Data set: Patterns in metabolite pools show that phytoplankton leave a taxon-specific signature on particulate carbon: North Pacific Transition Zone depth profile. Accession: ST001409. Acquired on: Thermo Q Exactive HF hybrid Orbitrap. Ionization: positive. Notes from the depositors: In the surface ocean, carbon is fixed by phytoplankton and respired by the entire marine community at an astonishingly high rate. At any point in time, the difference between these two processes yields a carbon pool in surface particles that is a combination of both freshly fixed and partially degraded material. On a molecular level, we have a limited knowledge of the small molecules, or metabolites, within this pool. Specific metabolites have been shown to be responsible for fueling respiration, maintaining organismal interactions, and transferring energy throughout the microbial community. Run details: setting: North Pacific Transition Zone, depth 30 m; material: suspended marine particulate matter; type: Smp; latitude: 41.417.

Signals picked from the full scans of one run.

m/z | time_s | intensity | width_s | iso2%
523.563 | 654 | 4.6e4 | 3 | -
312.547 | 655 | 3.6e5 | 25 | -
190.107 | 655 | 2.3e5 | 9 | -
471.556 | 655 | 1.7e5 | 26 | -
473.554 | 655 | 1.6e5 | 28 | -
209.987 | 655 | 1.2e5 | 17 | -
140.011 | 655 | 9.3e4 | 7 | -
419.052 | 655 | 6.0e4 | 18 | -
173.021 | 655 | 5.4e4 | 6 | -
576.564 | 655 | 5.0e4 | 9 | -
116.082 | 655 | 5.0e4 | 4 | -
420.550 | 656 | 4.4e5 | 35 | -
156.984 | 656 | 2.1e5 | 16 | -
98.985 | 656 | 2.0e5 | 7 | -
111.039 | 656 | 5.4e4 | 10 | -
168.961 | 656 | 4.8e4 | 10 | -
104.082 | 657 | 1.9e5 | 20 | -
443.058 | 657 | 1.6e5 | 28 | -
505.048 | 657 | 1.1e5 | 28 | -
608.558 | 657 | 8.8e4 | 26 | -
158.981 | 657 | 7.0e4 | 16 | -
396.046 | 657 | 5.1e4 | 9 | -
582.556 | 657 | 5.0e4 | 9 | -
311.548 | 658 | 3.4e5 | 31 | -
363.553 | 658 | 1.5e5 | 23 | -
739.568 | 658 | 8.2e4 | 20 | -
182.073 | 658 | 6.5e4 | 11 | -
880.064 | 658 | 6.5e4 | 22 | -
163.133 | 658 | 4.3e4 | 10 | -
99.044 | 659 | 8.5e4 | 7 | -
442.060 | 660 | 4.6e5 | 41 | -
877.069 | 660 | 4.2e5 | 34 | -
503.051 | 660 | 3.5e5 | 38 | -
76.076 | 660 | 2.9e5 | 4 | -
662.061 | 660 | 2.6e5 | 41 | -
120.066 | 660 | 2.3e5 | 4 | -
313.545 | 660 | 2.3e5 | 31 | -
819.073 | 660 | 2.0e5 | 40 | -
162.076 | 660 | 1.9e5 | 12 | -
367.547 | 660 | 1.8e5 | 11 | -
449.049 | 660 | 1.5e5 | 28 | -
474.553 | 660 | 1.3e5 | 23 | -
580.558 | 660 | 1.2e5 | 18 | -
606.561 | 660 | 8.3e4 | 21 | -
445.553 | 660 | 5.7e4 | 5 | -
415.558 | 660 | 4.9e4 | 11 | -
389.056 | 661 | 3.1e5 | 43 | -
603.066 | 661 | 3.0e5 | 34 | -
364.552 | 661 | 2.6e5 | 30 | -
869.081 | 661 | 1.6e5 | 23 | -
611.055 | 661 | 1.4e5 | 15 | -
368.546 | 661 | 1.1e5 | 5 | -
113.108 | 661 | 9.2e4 | 5 | -
725.049 | 661 | 6.6e4 | 24 | -
685.569 | 661 | 4.5e4 | 10 | -
557.552 | 661 | 4.5e4 | 9 | -
174.995 | 661 | 4.4e4 | 8 | -
421.549 | 662 | 2.4e5 | 28 | -
392.051 | 662 | 2.2e5 | 30 | -
344.041 | 662 | 2.1e5 | 42 | -
610.055 | 662 | 1.7e5 | 32 | -
558.051 | 662 | 1.7e5 | 25 | -
394.049 | 662 | 1.6e5 | 28 | -
578.562 | 662 | 1.3e5 | 22 | -
180.073 | 662 | 1.2e5 | 12 | -
314.544 | 662 | 1.2e5 | 25 | -
470.558 | 662 | 1.1e5 | 21 | -
577.563 | 662 | 1.0e5 | 9 | -
548.066 | 662 | 1.0e5 | 24 | -
741.565 | 662 | 8.9e4 | 18 | -
183.035 | 662 | 7.9e4 | 34 | -
815.079 | 662 | 7.2e4 | 22 | -
602.068 | 662 | 7.2e4 | 30 | -
230.090 | 663 | 2.4e5 | 7 | -
289.041 | 663 | 2.0e5 | 29 | -
72.056 | 663 | 1.2e5 | 6 | -
99.044 | 663 | 1.1e5 | 5 | -
452.045 | 663 | 1.0e5 | 28 | -
525.559 | 663 | 9.0e4 | 11 | -
356.280 | 664 | 5.9e4 | 10 | -
102.055 | 666 | 4.3e5 | 5 | -
191.103 | 666 | 1.8e5 | 4 | -
246.110 | 666 | 1.6e5 | 6 | -
98.072 | 666 | 1.5e5 | 8 | -
131.686 | 666 | 1.4e5 | 6 | -
132.470 | 666 | 1.3e5 | 6 | -
69.045 | 666 | 1.0e5 | 8 | -
186.100 | 666 | 7.8e4 | 9 | -
87.080 | 666 | 7.5e4 | 7 | -
98.060 | 666 | 5.5e4 | 9 | -
230.096 | 667 | 3.4e5 | 7 | -
812.139 | 667 | 1.2e5 | 18 | -
137.043 | 667 | 1.2e5 | 63 | -
80.948 | 667 | 1.1e5 | 6 | -
115.051 | 667 | 8.9e4 | 6 | -
343.165 | 668 | 4.2e5 | 5 | -
131.082 | 668 | 3.8e5 | 8 | -
215.070 | 668 | 1.9e5 | 6 | -
340.035 | 668 | 1.3e5 | 7 | -
211.012 | 668 | 6.0e4 | 37 | -
124.076 | 668 | 5.5e4 | 9 | -
158.081 | 668 | 2.7e5 | 8 | -
69.045 | 668 | 1.5e5 | 216 | -
105.043 | 668 | 1.2e5 | 7 | -
227.529 | 668 | 9.2e4 | 18 | -
144.102 | 668 | 8.5e4 | 22 | -
210.076 | 668 | 7.8e4 | 8 | -
546.086 | 668 | 6.3e4 | 10 | -
108.012 | 668 | 5.9e4 | 5 | -
218.089 | 668 | 5.8e4 | 4 | -
539.227 | 668 | 4.5e4 | 6 | -
97.076 | 669 | 3.0e5 | 217 | -
421.071 | 669 | 2.3e5 | 7 | -
161.128 | 669 | 1.9e5 | 10 | -
389.180 | 669 | 1.7e5 | 4 | -
329.134 | 669 | 1.2e5 | 12 | -
552.104 | 669 | 1.1e5 | 8 | -
508.140 | 669 | 8.9e4 | 5 | -
146.081 | 669 | 8.9e4 | 11 | -
134.100 | 669 | 7.4e4 | 6 | -
420.015 | 669 | 6.9e4 | 4 | -
147.113 | 669 | 5.8e4 | 47 | -
405.107 | 670 | 2.7e5 | 10 | -
143.049 | 670 | 2.6e5 | 6 | -
166.026 | 670 | 1.8e5 | 9 | -
277.084 | 670 | 1.7e5 | 9 | -
140.011 | 670 | 1.6e5 | 10 | -
530.122 | 670 | 1.5e5 | 7 | -
398.033 | 670 | 1.2e5 | 6 | -
216.080 | 670 | 1.2e5 | 11 | -
189.123 | 670 | 8.2e4 | 8 | -
655.137 | 670 | 7.2e4 | 4 | -
60.056 | 670 | 6.4e4 | 12 | -
479.134 | 670 | 6.1e4 | 6 | -
73.065 | 670 | 4.8e4 | 52 | -
98.985 | 671 | 3.0e5 | 11 | -
427.089 | 671 | 2.2e5 | 11 | -
103.087 | 671 | 1.7e5 | 20 | -
162.112 | 671 | 1.5e5 | 60 | -
176.128 | 671 | 1.1e5 | 31 | -
359.229 | 671 | 1.0e5 | 7 | -
258.417 | 671 | 8.8e4 | 4 | -
616.194 | 671 | 8.7e4 | 8 | -
240.099 | 671 | 8.5e4 | 7 | -
284.107 | 671 | 7.6e4 | 6 | -
189.087 | 671 | 7.3e4 | 10 | -
451.120 | 671 | 6.3e4 | 9 | -
217.107 | 671 | 5.9e4 | 49 | -
187.108 | 671 | 4.7e4 | 13 | -
86.097 | 672 | 2.1e5 | 11 | -
259.184 | 672 | 2.0e5 | 8 | -
257.042 | 672 | 2.0e5 | 7 | -
296.066 | 672 | 1.7e5 | 10 | -
93.045 | 672 | 1.3e5 | 16 | -
367.165 | 672 | 1.1e5 | 10 | -
362.084 | 672 | 9.4e4 | 9 | -
192.123 | 672 | 8.2e4 | 12 | -
424.080 | 672 | 8.0e4 | 6 | -
127.033 | 672 | 5.8e4 | 9 | -
447.691 | 672 | 5.2e4 | 4 | -
123.041 | 672 | 4.5e4 | 6 | -
537.195 | 673 | 2.0e5 | 7 | -
146.118 | 673 | 1.7e5 | 79 | -
236.149 | 673 | 1.3e5 | 52 | -
221.019 | 673 | 9.3e4 | 11 | -
258.329 | 673 | 7.8e4 | 6 | -
162.593 | 673 | 7.4e4 | 7 | -
257.803 | 673 | 7.4e4 | 7 | -
64.065 | 673 | 7.0e4 | 30 | -
279.160 | 673 | 6.8e4 | 5 | -
638.176 | 673 | 6.6e4 | 9 | -
373.060 | 673 | 6.5e4 | 8 | -
82.053 | 673 | 6.4e4 | 23 | -
94.042 | 673 | 6.1e4 | 12 | -
152.071 | 673 | 5.9e4 | 75 | -
491.180 | 674 | 1.9e5 | 8 | -
121.032 | 674 | 1.8e5 | 11 | -
470.201 | 674 | 1.6e5 | 9 | -
133.105 | 674 | 6.9e4 | 53 | -
189.113 | 674 | 5.9e4 | 60 | -
125.071 | 675 | 4.2e5 | 12 | -
99.056 | 675 | 3.2e5 | 13 | -
285.144 | 675 | 2.1e5 | 21 | -
178.059 | 675 | 1.8e5 | 9 | -
143.082 | 675 | 1.8e5 | 93 | -
213.094 | 675 | 1.7e5 | 15 | -
194.052 | 675 | 1.5e5 | 9 | -
63.058 | 675 | 1.1e5 | 28 | -
163.133 | 675 | 1.0e5 | 20 | -
368.161 | 675 | 8.3e4 | 8 | -
247.167 | 675 | 7.5e4 | 62 | -
275.143 | 675 | 5.8e4 | 23 | -
296.046 | 676 | 2.6e5 | 27 | -
239.139 | 676 | 2.2e5 | 210 | -
155.082 | 676 | 1.7e5 | 81 | -
231.134 | 676 | 1.2e5 | 105 | -
148.097 | 676 | 1.2e5 | 12 | -
224.128 | 676 | 1.2e5 | 500 | -
242.102 | 676 | 1.0e5 | 7 | -
179.056 | 676 | 1.0e5 | 10 | -
84.045 | 676 | 8.8e4 | 12 | -
445.165 | 676 | 7.8e4 | 13 | -
257.152 | 676 | 7.6e4 | 17 | -
277.199 | 676 | 4.9e4 | 10 | -
272.970 | 676 | 4.4e4 | 6 | -
195.069 | 677 | 4.1e5 | 9 | -
148.060 | 677 | 1.8e5 | 8 | -
96.064 | 677 | 1.8e5 | 195 | -
192.087 | 677 | 1.1e5 | 14 | -
235.080 | 677 | 9.0e4 | 10 | -
255.101 | 677 | 6.7e4 | 5 | -
292.035 | 677 | 6.4e4 | 5 | -
165.008 | 677 | 5.5e4 | 19 | -
300.192 | 677 | 4.7e4 | 20 | -
381.074 | 678 | 1.1e5 | 9 | -
169.986 | 679 | 4.7e5 | 12 | -
220.118 | 679 | 3.5e5 | 9 | -
217.130 | 679 | 2.0e5 | 9 | -
274.151 | 679 | 1.3e5 | 25 | -
365.106 | 679 | 9.6e4 | 9 | -
506.089 | 679 | 8.0e4 | 17 | -
152.057 | 679 | 7.4e4 | 39 | -
441.997 | 679 | 4.3e4 | 18 | -
484.107 | 680 | 1.5e5 | 24 | -
273.019 | 680 | 9.9e4 | 18 | -
189.031 | 680 | 6.4e4 | 33 | -
262.954 | 680 | 4.9e4 | 5 | -
246.022 | 681 | 1.4e5 | 33 | -
285.030 | 681 | 7.5e4 | 18 | -
164.092 | 682 | 1.1e5 | 11 | -
138.066 | 682 | 8.1e4 | 140 | -
316.982 | 682 | 6.9e4 | 13 | -
154.098 | 682 | 5.7e4 | 95 | -
117.103 | 682 | 5.0e4 | 5 | -
317.193 | 683 | 3.3e5 | 11 | -
187.075 | 683 | 1.8e5 | 17 | -
420.015 | 683 | 1.5e5 | 17 | -
373.093 | 683 | 1.4e5 | 18 | -
343.209 | 683 | 1.2e5 | 17 | -
295.001 | 683 | 9.0e4 | 19 | -
127.050 | 683 | 7.4e4 | 101 | -
151.098 | 683 | 6.8e4 | 47 | -
139.027 | 683 | 6.4e4 | 13 | -
151.087 | 683 | 6.4e4 | 155 | -
139.050 | 683 | 5.6e4 | 110 | -
609.121 | 683 | 5.2e4 | 18 | -
232.124 | 683 | 5.1e4 | 8 | -
150.000 | 683 | 4.7e4 | 22 | -
126.076 | 683 | 4.5e4 | 14 | -
373.219 | 683 | 4.3e4 | 11 | -
111.056 | 684 | 3.2e5 | 27 | -
213.052 | 684 | 2.1e5 | 9 | -
437.104 | 684 | 1.2e5 | 11 | -
143.045 | 684 | 9.9e4 | 8 | -
562.119 | 684 | 7.8e4 | 12 | -
370.171 | 684 | 5.8e4 | 7 | -
127.062 | 684 | 5.7e4 | 133 | -
289.139 | 684 | 4.8e4 | 19 | -
168.113 | 685 | 5.2e4 | 128 | -
167.154 | 685 | 4.7e4 | 92 | -
859.149 | 686 | 4.6e4 | 13 | -
77.080 | 686 | 4.5e4 | 47 | -
184.108 | 687 | 3.7e5 | 12 | -
109.076 | 687 | 2.5e5 | 208 | -
162.076 | 687 | 2.1e5 | 9 | -
121.032 | 687 | 2.1e5 | 26 | -
444.271 | 687 | 1.3e5 | 20 | -
483.061 | 687 | 1.0e5 | 8 | -
353.048 | 687 | 8.6e4 | 9 | -
626.081 | 687 | 7.8e4 | 12 | -
413.998 | 687 | 7.5e4 | 16 | -
142.086 | 687 | 7.3e4 | 137 | -
170.092 | 687 | 6.4e4 | 15 | -
795.059 | 687 | 5.7e4 | 13 | -
315.301 | 687 | 4.5e4 | 11 | -
352.063 | 687 | 4.3e4 | 11 | -
523.048 | 688 | 2.3e5 | 13 | 20
108.012 | 688 | 1.7e5 | 15 | -
501.066 | 688 | 1.6e5 | 11 | -
131.034 | 688 | 1.4e5 | 8 | -
518.093 | 688 | 9.6e4 | 8 | -
274.176 | 688 | 9.4e4 | 10 | -
160.097 | 688 | 9.0e4 | 102 | -
403.194 | 688 | 8.6e4 | 17 | -
257.150 | 688 | 7.6e4 | 97 | -
360.224 | 688 | 6.4e4 | 17 | -
172.061 | 688 | 5.2e4 | 10 | -
170.118 | 688 | 4.9e4 | 20 | -
400.029 | 688 | 4.7e4 | 15 | -
99.056 | 689 | 3.7e5 | 32 | -
559.159 | 689 | 2.9e5 | 8 | -
198.124 | 689 | 2.8e5 | 8 | -
773.078 | 689 | 2.1e5 | 13 | 31
127.021 | 689 | 1.9e5 | 14 | -
131.118 | 689 | 1.7e5 | 204 | -
136.087 | 689 | 1.1e5 | 164 | -
343.153 | 689 | 1.1e5 | 13 | -
96.045 | 689 | 8.3e4 | 647 | -
189.124 | 689 | 6.6e4 | 11 | -
648.063 | 689 | 5.9e4 | 12 | -
587.139 | 689 | 5.8e4 | 12 | -
96.056 | 689 | 5.3e4 | 29 | -
68.050 | 689 | 5.1e4 | 15 | -
398.033 | 689 | 2.7e5 | 17 | -
374.156 | 689 | 1.9e5 | 8 | -
376.051 | 689 | 1.8e5 | 12 | -
106.087 | 689 | 1.7e5 | 157 | -
166.098 | 689 | 1.6e5 | 220 | -
128.082 | 689 | 1.3e5 | 206 | -
330.010 | 689 | 1.0e5 | 18 | -
110.060 | 689 | 8.8e4 | 66 | -
228.196 | 689 | 6.9e4 | 208 | -
261.108 | 689 | 6.6e4 | 8 | -
123.021 | 689 | 5.8e4 | 8 | -
157.097 | 689 | 5.4e4 | 69 | -
165.102 | 689 | 4.9e4 | 158 | -
188.092 | 689 | 4.7e4 | 23 | -
280.121 | 689 | 4.3e4 | 10 | -
145.985 | 690 | 3.1e5 | 27 | -
165.114 | 690 | 1.8e5 | 222 | -
94.066 | 690 | 1.6e5 | 217 | -
214.107 | 690 | 8.4e4 | 11 | -
114.055 | 690 | 8.1e4 | 15 | -
127.019 | 690 | 7.6e4 | 18 | -
545.030 | 690 | 7.5e4 | 16 | -
160.108 | 690 | 5.9e4 | 9 | -
288.095 | 690 | 5.7e4 | 7 | -
345.213 | 691 | 6.4e4 | 11 | -
462.124 | 691 | 5.9e4 | 13 | -
266.223 | 691 | 4.9e4 | 49 | -
162.103 | 691 | 4.3e4 | 33 | -
131.053 | 692 | 2.1e5 | 4 | -
272.106 | 692 | 1.3e5 | 10 | -
250.111 | 692 | 1.1e5 | 9 | -
351.135 | 692 | 5.6e4 | 9 | -
122.547 | 692 | 4.6e4 | 10 | -
111.056 | 693 | 3.4e5 | 132 | -
265.074 | 693 | 1.0e5 | 9 | -
181.108 | 693 | 4.6e4 | 17 | -
63.027 | 694 | 1.1e5 | 11 | -
209.831 | 694 | 5.7e4 | 9 | -
136.062 | 695 | 1.9e5 | 21 | -
144.077 | 695 | 1.8e5 | 9 | -
261.056 | 695 | 1.3e5 | 9 | -
540.116 | 695 | 6.5e4 | 5 | -
235.042 | 695 | 4.9e4 | 7 | -
149.117 | 695 | 4.5e4 | 14 | -
249.185 | 695 | 4.4e4 | 26 | -
420.136 | 696 | 1.1e5 | 9 | -
315.203 | 696 | 1.0e5 | 14 | -
335.084 | 696 | 9.9e4 | 8 | -
71.013 | 696 | 7.2e4 | 8 | -
329.193 | 696 | 4.4e4 | 8 | -
125.071 | 697 | 4.6e5 | 94 | -
90.055 | 697 | 4.0e5 | 7 | -
400.244 | 697 | 2.3e5 | 206 | -
543.163 | 697 | 2.1e5 | 12 | -
181.170 | 697 | 1.2e5 | 204 | -
247.129 | 697 | 1.1e5 | 16 | -
416.217 | 697 | 9.4e4 | 10 | -
225.207 | 697 | 9.3e4 | 206 | -
231.030 | 697 | 7.0e4 | 9 | -
112.023 | 697 | 6.9e4 | 9 | -
207.124 | 697 | 6.6e4 | 128 | -
464.184 | 697 | 6.2e4 | 6 | -
141.066 | 697 | 6.2e4 | 78 | -
379.150 | 697 | 6.1e4 | 9 | -
232.119 | 697 | 5.8e4 | 90 | -
187.127 | 697 | 5.2e4 | 126 | -
109.102 | 697 | 5.1e4 | 198 | -
167.107 | 697 | 5.1e4 | 19 | -
92.017 | 697 | 4.8e4 | 8 | -
125.082 | 698 | 2.6e5 | 394 | -
383.218 | 698 | 2.4e5 | 207 | -
213.123 | 698 | 1.8e5 | 86 | -
140.082 | 698 | 1.1e5 | 42 | -
216.080 | 698 | 9.1e4 | 10 | -
148.087 | 698 | 8.6e4 | 22 | -
286.151 | 698 | 8.0e4 | 8 | -
229.130 | 698 | 7.7e4 | 9 | -
112.040 | 698 | 7.6e4 | 11 | -
225.054 | 698 | 7.1e4 | 10 | -
359.167 | 698 | 6.3e4 | 10 | -
89.024 | 698 | 5.9e4 | 11 | -
627.174 | 698 | 5.3e4 | 6 | -
316.055 | 698 | 5.3e4 | 8 | -
234.134 | 698 | 5.2e4 | 43 | -
120.091 | 698 | 4.9e4 | 94 | -
312.105 | 698 | 4.6e4 | 8 | -
133.059 | 699 | 9.1e4 | 4 | -
102.075 | 699 | 7.6e4 | 10 | -
80.050 | 699 | 1.7e5 | 38 | -
102.046 | 699 | 9.4e4 | 9 | -
89.042 | 699 | 9.0e4 | 9 | -
290.135 | 699 | 8.5e4 | 8 | -
113.091 | 699 | 7.8e4 | 162 | -
501.233 | 699 | 7.8e4 | 6 | -
315.128 | 699 | 7.2e4 | 6 | -
146.617 | 699 | 6.4e4 | 6 | -
208.270 | 699 | 6.0e4 | 10 | -
